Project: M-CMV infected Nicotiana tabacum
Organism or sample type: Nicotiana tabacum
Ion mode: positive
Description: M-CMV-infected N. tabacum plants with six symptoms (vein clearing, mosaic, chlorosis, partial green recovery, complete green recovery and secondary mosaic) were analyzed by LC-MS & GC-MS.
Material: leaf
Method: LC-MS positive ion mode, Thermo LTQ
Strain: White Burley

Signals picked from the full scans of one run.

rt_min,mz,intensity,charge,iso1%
2.95,254.1,1.5e4,-,-
2.95,579.3,1.3e4,-,-
2.96,365.2,5.6e4,1,27
2.96,404.1,3.3e4,-,-
2.96,270.2,2.8e4,-,-
2.96,507.3,2.1e4,-,-
2.96,360.4,2.0e4,-,-
2.96,352.2,1.5e4,-,-
2.96,480.1,1.5e4,-,-
2.96,566.7,1.3e4,-,-
2.96,262.9,4.2e4,-,-
2.96,399.2,3.4e4,1,40
2.96,347.4,2.3e4,1,34
2.97,290.1,1.7e4,-,-
2.97,517.0,1.4e4,-,-
2.97,758.4,1.4e4,1,43
2.97,359.3,1.4e4,-,-
2.98,375.2,2.5e4,-,-
2.98,600.8,2.2e4,-,-
2.98,359.6,2.0e4,-,-
2.98,251.3,1.7e4,-,-
2.98,426.2,1.6e4,-,-
2.98,523.8,6.2e4,-,-
2.98,275.4,4.9e4,-,-
2.98,431.4,4.3e4,-,-
2.98,574.2,3.4e4,-,-
2.98,627.0,3.0e4,-,-
2.98,504.6,2.5e4,-,-
2.98,412.1,2.1e4,-,-
2.98,550.0,2.0e4,-,-
2.98,735.6,1.9e4,-,-
2.98,558.2,1.9e4,-,-
2.98,512.9,1.8e4,-,-
2.98,482.4,1.8e4,-,-
2.98,612.4,1.8e4,-,-
2.98,396.3,1.6e4,1,40
2.98,572.0,1.5e4,-,-
2.98,604.0,1.5e4,-,-
2.98,538.2,1.5e4,1,52
2.98,633.9,1.3e4,-,-
2.99,316.8,5.4e4,-,-
2.99,318.9,5.0e4,1,26
2.99,524.1,4.9e4,-,-
2.99,277.3,4.3e4,-,-
2.99,510.7,3.8e4,1,33
2.99,580.4,3.5e4,1,48
2.99,600.4,2.5e4,1,51
2.99,784.9,2.4e4,-,-
2.99,508.8,2.3e4,-,-
2.99,476.9,2.3e4,-,-
2.99,628.3,2.3e4,-,-
2.99,328.2,2.3e4,-,-
2.99,629.0,2.2e4,-,-
2.99,573.4,2.2e4,-,-
2.99,787.9,2.2e4,1,77
2.99,578.1,1.9e4,-,-
2.99,790.0,1.8e4,-,-
2.99,473.6,1.7e4,-,-
2.99,587.1,1.6e4,-,-
2.99,782.9,1.4e4,-,-
3.00,485.9,3.9e4,-,-
3.00,576.2,2.8e4,1,52
3.00,374.4,2.3e4,-,-
3.00,505.5,2.1e4,-,-
3.00,732.0,1.9e4,1,62
3.00,584.0,1.9e4,-,-
3.00,315.4,1.7e4,-,-
3.00,525.8,1.6e4,-,-
3.00,253.3,1.5e4,-,-
3.00,351.4,1.4e4,-,-
3.00,231.1,5.9e4,-,-
3.00,580.6,4.0e4,1,43
3.00,216.1,3.3e4,-,-
3.00,568.9,3.0e4,-,-
3.00,511.1,2.9e4,1,37
3.00,630.1,2.8e4,1,32
3.00,575.9,2.5e4,1,58
3.00,379.8,1.5e4,-,-
3.00,475.7,1.5e4,-,-
3.00,403.1,1.4e4,-,-
3.00,481.9,1.4e4,-,-
3.00,631.9,1.4e4,1,52
3.00,520.7,1.3e4,-,-
3.01,346.2,2.3e4,-,-
3.01,575.0,1.6e4,-,-
3.01,578.6,1.5e4,-,-
3.02,387.0,5.5e4,1,30
3.02,409.4,3.0e4,-,-
3.02,464.2,3.0e4,-,-
3.02,314.4,1.3e4,-,-
3.03,220.1,2.7e4,-,-
3.03,347.6,1.9e4,-,-
3.03,500.2,1.7e4,-,-
3.03,554.6,1.5e4,-,-
3.03,592.5,1.4e4,-,-
3.03,499.4,1.3e4,-,-
3.03,414.2,6.0e4,-,-
3.03,392.0,4.1e4,-,-
3.03,415.1,4.1e4,-,-
3.03,413.3,4.0e4,-,-
